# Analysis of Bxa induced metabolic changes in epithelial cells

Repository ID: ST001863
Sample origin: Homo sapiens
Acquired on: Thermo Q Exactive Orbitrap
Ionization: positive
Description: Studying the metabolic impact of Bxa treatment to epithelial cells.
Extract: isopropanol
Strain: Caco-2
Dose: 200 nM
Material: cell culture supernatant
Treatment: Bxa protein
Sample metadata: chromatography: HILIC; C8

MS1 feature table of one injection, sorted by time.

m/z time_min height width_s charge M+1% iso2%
526.432 10.36 2.4e4 128 - - -
163.133 10.37 1.4e5 3 - - -
203.081 10.37 1.2e5 4 - - -
84.960 10.37 7.6e4 6 - - -
175.119 10.38 1.6e5 3 - - -
156.077 10.40 7.1e4 4 - - -
132.102 10.40 1.2e5 2 - - -
357.161 10.40 2.2e4 10 - - -
163.133 10.41 1.4e5 9 - - -
158.027 10.42 1.3e5 3 - - -
252.144 10.44 3.0e4 5 - - -
176.092 10.45 2.4e4 25 - - -
158.027 10.46 1.1e5 2 - - -
156.077 10.46 7.2e4 7 - - -
307.653 10.46 5.0e4 25 - - -
604.255 10.47 4.5e4 24 - - -
177.123 10.47 2.2e4 11 - - -
203.081 10.48 1.1e5 6 - - -
84.960 10.48 7.0e4 40 - - -
132.102 10.48 1.1e5 7 - - -
74.096 10.48 9.5e4 5 - - -
584.279 10.48 2.7e4 17 - - -
113.107 10.51 3.9e4 5 - - -
158.027 10.53 1.2e5 4 - - -
170.081 10.54 1.0e5 3 - - -
158.027 10.55 1.1e5 4 - - -
203.081 10.55 1.0e5 2 - - -
685.283 10.55 9.2e4 17 1 27 -
583.277 10.56 1.3e5 20 - - -
344.143 10.56 3.2e4 12 - - -
614.300 10.56 2.5e4 15 - - -
104.107 10.58 9.1e4 4 1 4 -
537.195 10.58 5.2e4 3 1 21 -
362.118 10.58 2.7e4 15 - - -
342.063 10.58 2.1e4 4 - - -
296.066 10.58 5.4e4 4 1 7 -
163.133 10.59 1.3e5 3 - - -
102.055 10.61 2.8e4 11 - - -
132.102 10.62 1.1e5 2 - - -
164.074 10.62 3.7e4 7 1 13 -
140.068 10.64 2.3e4 29 - - -
163.133 10.65 1.4e5 2 - - -
250.178 10.65 3.7e4 112 - - -
132.102 10.66 1.1e5 3 - - -
158.027 10.67 1.2e5 5 - - -
170.081 10.68 1.0e5 9 - - -
158.027 10.69 1.3e5 4 - - -
163.133 10.70 1.5e5 3 - - -
132.102 10.70 1.1e5 2 - - -
163.133 10.71 1.3e5 3 - - -
132.102 10.73 1.2e5 8 - - -
618.893 10.73 1.8e4 2 - - -
260.197 10.77 3.5e4 4 1 16 -
158.027 10.79 1.3e5 6 - - -
175.119 10.81 1.2e5 3 - - -
163.133 10.83 1.5e5 6 - - -
163.133 10.86 1.5e5 4 - - -
132.102 10.86 1.1e5 6 - - -
158.027 10.89 1.3e5 2 - - -
170.081 10.90 1.0e5 6 - - -
158.027 10.91 1.3e5 1 - - -
187.126 10.91 2.0e4 8 - - -
158.027 10.94 1.3e5 3 - - -
144.982 10.97 5.9e4 44 - - -
163.133 10.97 1.4e5 3 - - -
246.181 10.98 6.3e4 4 1 12 -
132.102 10.99 1.1e5 4 - - -
618.793 10.99 1.8e4 2 - - -
170.081 11.00 9.4e4 5 - - -
132.102 11.01 1.1e5 1 - - -
158.027 11.01 1.4e5 6 - - -
163.133 11.03 1.5e5 4 - - -
170.081 11.04 9.5e4 2 - - -
132.102 11.05 1.0e5 1 - - -
163.133 11.07 1.4e5 3 - - -
170.081 11.07 9.3e4 2 - - -
170.081 11.12 9.5e4 6 - - -
163.133 11.13 1.5e5 2 - - -
158.027 11.13 1.4e5 9 - - -
132.102 11.13 1.1e5 1 - - -
228.196 11.13 4.3e4 362 - - -
242.642 11.14 2.1e4 6 - - -
132.102 11.16 1.2e5 2 - - -
74.096 11.17 1.1e5 58 - - -
170.081 11.18 9.1e4 4 - - -
163.133 11.20 1.5e5 4 - - -
129.102 11.20 2.4e4 5 - - -
158.027 11.21 1.4e5 2 - - -
132.102 11.21 1.1e5 5 - - -
170.081 11.25 8.9e4 3 - - -
163.133 11.27 1.6e5 4 - - -
170.081 11.28 9.3e4 6 - - -
152.118 11.28 2.3e4 361 - - -
132.102 11.29 1.1e5 9 - - -
158.027 11.29 1.5e5 5 - - -
118.065 11.31 5.2e4 113 - - -
144.982 11.33 6.6e4 23 1 5 -
141.959 11.33 1.0e5 42 - - -
163.133 11.36 1.6e5 4 - - -
170.081 11.36 9.2e4 8 - - -
158.027 11.37 1.5e5 4 - - -
158.027 11.39 1.5e5 2 - - -
141.959 11.41 1.1e5 7 - - -
184.073 11.42 3.5e4 25 - - -
158.027 11.42 1.4e5 2 - - -
132.102 11.44 1.0e5 6 - - -
190.163 11.44 1.2e5 3 1 5 -
214.084 11.45 1.8e4 9 - - -
158.027 11.45 1.4e5 2 - - -
132.102 11.46 1.1e5 1 - - -
171.149 11.51 6.0e4 45 - - -
141.959 11.53 1.1e5 2 - - -
144.982 11.53 6.5e4 2 - - -
146.081 11.55 4.9e4 126 - - -
144.982 11.57 7.3e4 4 - - -
170.081 11.61 7.9e4 5 - - -
158.027 11.62 1.5e5 12 - - -
179.128 11.63 3.6e4 5 2 25 -
357.250 11.63 2.8e4 5 1 23 -
74.096 11.63 1.1e5 15 - - -
163.133 11.64 1.8e5 18 - - -
170.081 11.64 7.4e4 2 - - -
114.091 11.64 2.5e4 290 - - -
214.083 11.65 1.8e4 9 - - -
132.102 11.66 1.1e5 2 - - -
141.959 11.69 1.3e5 11 - - -
170.081 11.69 8.4e4 3 - - -
292.142 11.69 4.3e4 29 - - -
353.936 11.72 1.8e4 170 - - -
84.960 11.79 5.9e4 21 - - -
144.982 11.80 7.7e4 12 1 5 -
141.959 11.81 1.3e5 7 1 4 -
170.081 11.83 7.9e4 10 - - -
226.952 11.86 2.1e4 194 - - -
158.027 11.87 1.6e5 7 - - -
141.959 11.91 1.4e5 6 1 3 -
132.102 11.91 1.0e5 3 - - -
144.982 11.93 7.4e4 2 - - -
163.133 11.94 1.8e5 20 - - -
141.959 11.94 1.4e5 2 - - -
158.027 11.96 1.5e5 7 - - -
100.112 11.98 2.4e4 364 - - -
170.081 11.99 7.4e4 7 - - -
146.081 12.00 4.9e4 10 - - -
141.959 12.00 1.6e5 5 - - -
170.081 12.02 7.0e4 4 - - -
123.080 12.04 1.8e4 366 - - -
132.102 12.06 1.0e5 4 - - -
130.159 12.08 2.0e4 271 - - -
214.083 12.08 1.8e4 5 - - -
141.959 12.11 1.6e5 4 - - -
214.096 12.11 1.9e4 33 - - -
144.982 12.14 7.7e4 14 - - -
141.959 12.20 1.6e5 6 - - -
144.982 12.20 7.7e4 4 - - -
170.081 12.20 6.8e4 11 - - -
132.102 12.22 1.0e5 4 - - -
204.134 12.23 4.3e4 105 - - -
74.096 12.24 1.0e5 11 - - -
141.959 12.26 1.7e5 5 - - -
144.982 12.28 7.0e4 5 - - -
128.071 12.35 4.6e4 232 - - -
74.096 12.36 1.1e5 6 - - -
141.959 12.37 1.7e5 3 1 3 -
144.982 12.38 7.2e4 8 - - -
132.102 12.43 1.1e5 19 - - -
84.960 12.45 5.9e4 22 - - -
141.959 12.47 1.8e5 6 - - -
141.959 12.51 1.8e5 5 - - -
158.027 12.54 1.8e5 32 - - -
144.982 12.54 7.7e4 9 - - -
141.959 12.60 1.9e5 4 - - -
214.096 12.60 1.9e4 29 - - -
132.102 12.62 9.9e4 6 - - -
141.959 12.66 1.8e5 2 - - -
214.083 12.67 1.7e4 12 - - -
163.133 12.67 1.7e5 22 - - -
141.959 12.68 1.8e5 3 - - -
84.960 12.70 5.8e4 25 - - -
132.102 12.71 1.0e5 2 - - -
170.081 12.71 5.8e4 3 - - -
195.123 12.71 3.8e4 179 - - -
74.096 12.71 1.1e5 16 1 5 -
123.055 12.72 2.8e4 362 - - -
141.959 12.75 1.9e5 4 - - -
132.102 12.75 9.7e4 2 - - -
141.000 12.76 6.2e4 156 - - -
144.982 12.77 7.0e4 7 - - -
170.081 12.78 6.1e4 6 - - -
74.096 12.80 1.0e5 8 - - -
124.039 12.80 1.9e4 138 - - -
144.982 12.82 7.6e4 4 - - -
132.102 12.84 1.0e5 7 - - -
214.083 12.84 1.8e4 14 - - -
144.982 12.88 7.1e4 9 1 6 -
74.096 12.88 1.0e5 8 - - -
170.081 12.90 5.7e4 5 - - -
195.123 12.95 4.0e4 53 1 11 -
84.960 12.97 5.3e4 26 - - -
220.935 12.98 2.9e4 180 - - -
214.084 13.01 2.1e4 16 - - -
158.027 13.02 1.8e5 31 - - -
144.982 13.02 7.1e4 3 - - -
214.096 13.03 1.7e4 15 - - -
132.102 13.05 1.0e5 7 - - -
163.133 13.06 1.8e5 2 - - -
144.982 13.08 6.8e4 3 - - -
132.102 13.12 1.0e5 4 - - -
144.982 13.15 6.9e4 2 - - -
214.084 13.16 1.9e4 6 - - -
171.149 13.17 6.5e4 103 - - -
158.027 13.20 1.9e5 7 - - -
197.173 13.21 4.5e4 339 - - -
399.251 13.23 3.7e4 362 - - -
144.982 13.23 7.1e4 7 - - -
214.096 13.23 1.8e4 13 - - -
194.154 13.24 4.2e4 262 - - -
158.027 13.24 1.7e5 1 - - -
182.985 13.25 7.7e4 104 - - -
132.102 13.27 9.8e4 4 - - -
146.081 13.27 5.6e4 120 - - -
158.027 13.29 1.8e5 3 - - -
215.089 13.30 1.9e4 169 - - -
163.133 13.34 1.8e5 21 - - -
214.084 13.34 1.9e4 7 - - -
158.027 13.35 1.8e5 6 - - -
158.027 13.41 1.7e5 2 - - -
126.055 13.42 2.0e4 244 - - -
214.096 13.42 1.9e4 20 - - -
146.165 13.43 4.0e4 199 - - -
158.027 13.47 1.8e5 3 - - -
132.102 13.48 9.2e4 3 - - -
158.027 13.49 1.9e5 3 - - -
214.084 13.49 1.9e4 9 - - -
132.102 13.50 9.5e4 2 - - -
125.986 13.51 1.7e5 7 - - -
144.982 13.53 7.2e4 20 - - -
158.027 13.54 1.7e5 1 - - -
132.102 13.54 9.3e4 1 - - -
217.107 13.54 1.7e4 12 - - -
214.084 13.55 1.8e4 14 - - -
163.133 13.56 1.7e5 7 - - -
132.102 13.56 9.0e4 1 - - -
170.081 13.57 5.2e4 143 - - -
84.960 13.59 5.2e4 23 - - -
158.027 13.63 1.8e5 9 - - -
214.084 13.66 1.9e4 10 - - -
125.986 13.67 1.7e5 11 - - -
132.102 13.68 1.0e5 8 - - -
214.096 13.72 1.9e4 21 - - -
151.096 13.72 1.7e4 147 - - -
158.027 13.72 1.7e5 2 - - -
125.986 13.74 1.8e5 2 - - -
125.986 13.78 1.7e5 3 - - -
214.084 13.79 1.9e4 4 - - -
158.027 13.80 1.9e5 14 - - -
159.969 13.85 5.3e4 139 - - -
214.084 13.86 2.0e4 7 - - -
214.084 13.92 1.9e4 3 - - -
132.102 13.94 1.0e5 14 - - -
125.986 13.99 1.7e5 4 - - -
158.027 14.00 1.8e5 4 - - -
113.964 14.03 5.7e4 124 - - -
144.982 14.03 7.4e4 20 - - -
144.066 14.06 2.1e4 317 - - -
163.133 14.06 1.9e5 11 - - -
74.096 14.09 1.1e5 25 - - -
214.084 14.10 1.7e4 13 - - -
132.102 14.12 9.1e4 3 - - -
195.123 14.14 4.0e4 41 - - -
158.027 14.15 1.8e5 10 - - -
166.086 14.15 3.4e4 133 - - -
84.960 14.17 5.1e4 89 - - -
214.096 14.22 1.9e4 13 - - -
214.084 14.22 1.8e4 13 - - -
144.982 14.23 7.3e4 3 1 6 -
132.102 14.26 9.8e4 8 - - -
158.027 14.27 1.7e5 2 - - -
217.107 14.29 1.8e4 74 - - -
144.982 14.30 7.9e4 7 - - -
74.096 14.30 1.0e5 4 - - -
100.076 14.33 4.4e4 310 - - -
132.102 14.35 9.6e4 3 - - -
163.133 14.38 1.8e5 12 - - -
132.102 14.38 9.5e4 4 - - -
158.027 14.39 1.8e5 4 - - -
144.982 14.41 7.6e4 6 - - -
128.071 14.42 4.4e4 48 - - -
214.096 14.42 1.9e4 21 - - -
158.027 14.45 1.9e5 4 - - -
304.895 14.45 2.7e4 240 - - -
163.133 14.50 1.7e5 4 - - -
214.084 14.50 1.8e4 11 - - -
113.964 14.51 5.8e4 31 - - -
139.963 14.52 1.8e4 181 - - -
132.102 14.53 9.5e4 3 - - -
144.982 14.53 8.3e4 7 - - -
203.085 14.54 1.6e5 1 1 18 -
189.070 14.54 6.9e4 1 - - -
204.093 14.54 4.9e4 1 - - -
215.073 14.54 4.3e4 1 - - -
214.066 14.54 1.8e4 2 - - -
132.102 14.56 9.4e4 4 - - -
158.027 14.56 1.8e5 2 - - -
214.096 14.56 1.8e4 4 - - -
163.133 14.57 1.8e5 2 - - -
163.133 14.60 1.8e5 1 - - -
388.254 14.61 2.2e4 312 - - -
214.084 14.61 1.8e4 10 - - -
132.102 14.62 8.6e4 3 - - -
74.096 14.63 9.7e4 31 - - -
158.027 14.64 1.9e5 5 - - -
163.133 14.64 1.8e5 3 - - -
144.982 14.65 7.8e4 3 1 5 -
214.096 14.67 1.9e4 15 - - -
214.084 14.69 1.9e4 6 - - -
159.969 14.70 5.3e4 16 - - -
158.027 14.71 1.9e5 9 - - -
113.964 14.71 5.9e4 5 - - -
144.982 14.73 7.8e4 4 - - -
125.986 14.74 1.8e5 23 - - -
163.133 14.74 1.9e5 8 - - -
214.084 14.74 1.9e4 6 - - -
144.982 14.76 7.2e4 4 - - -
214.084 14.77 1.8e4 6 - - -
163.133 14.81 1.8e5 2 - - -
132.102 14.81 9.2e4 9 - - -
214.096 14.88 1.8e4 19 - - -
239.149 14.90 3.7e4 318 - - -
214.084 14.90 1.8e4 7 - - -
344.228 14.92 2.4e4 280 - - -
182.985 14.96 9.2e4 145 - - -
159.969 14.97 5.5e4 31 - - -
214.084 14.98 2.0e4 9 - - -
128.071 15.00 4.5e4 85 - - -
158.027 15.01 1.9e5 16 - - -
144.982 15.01 7.8e4 14 1 5 -
143.997 15.04 4.6e4 92 - - -
132.102 15.05 9.2e4 15 - - -
125.986 15.05 1.7e5 10 - - -
163.133 15.07 1.7e5 2 - - -
214.096 15.09 1.9e4 10 - - -
195.123 15.12 3.9e4 52 1 10 -
74.096 15.13 9.5e4 20 - - -
214.084 15.13 1.9e4 6 - - -
113.964 15.16 6.3e4 31 - - -
214.095 15.16 1.9e4 12 - - -
132.102 15.21 9.1e4 7 - - -
121.966 15.22 1.9e4 55 - - -
171.149 15.23 6.0e4 67 - - -
125.986 15.25 1.7e5 4 - - -
74.096 15.25 8.6e4 3 - - -
214.084 15.25 2.1e4 9 - - -
74.096 15.30 8.9e4 3 - - -
132.102 15.34 9.1e4 7 - - -
113.964 15.34 5.6e4 2 - - -
195.123 15.34 3.9e4 35 - - -
132.102 15.38 9.2e4 8 - - -
144.982 15.38 8.5e4 21 - - -
194.154 15.39 4.1e4 101 - - -
158.027 15.44 1.9e5 9 - - -
214.083 15.46 1.8e4 7 - - -
187.999 15.47 2.6e4 235 - - -
159.969 15.50 5.5e4 21 - - -
125.986 15.50 1.7e5 22 - - -
132.102 15.51 9.4e4 3 - - -
144.982 15.52 7.4e4 4 1 9 -
163.133 15.53 1.9e5 42 - - -
214.084 15.56 1.9e4 14 - - -
158.027 15.56 1.8e5 6 - - -
298.878 15.58 2.9e4 225 - - -
132.102 15.59 9.3e4 5 - - -
74.096 15.60 9.5e4 21 - - -
144.982 15.60 7.7e4 6 1 6 -
125.986 15.65 1.7e5 7 - - -
158.027 15.66 1.8e5 10 - - -
144.982 15.68 8.3e4 6 - - -
197.173 15.71 3.8e4 24 - - -
132.102 15.72 8.9e4 2 - - -
432.281 15.72 2.1e4 69 - - -
159.969 15.73 5.4e4 17 - - -
271.917 15.74 2.4e4 214 - - -
171.149 15.75 6.0e4 21 - - -
366.865 15.75 2.2e4 233 - - -
144.982 15.76 7.6e4 2 - - -
214.084 15.78 1.8e4 10 - - -
163.133 15.80 1.8e5 11 - - -
144.982 15.81 7.7e4 8 1 5 -
113.964 15.85 6.2e4 32 - - -
132.102 15.85 9.5e4 8 - - -
300.202 15.87 2.2e4 281 - - -
125.986 15.88 1.7e5 5 - - -
84.960 15.89 4.7e4 2 - - -
146.980 15.89 4.0e4 305 - - -
214.084 15.89 1.9e4 8 - - -
203.081 15.91 1.6e5 52 - - -
215.089 15.95 2.0e4 12 - - -
141.000 15.98 1.1e5 4 - - -
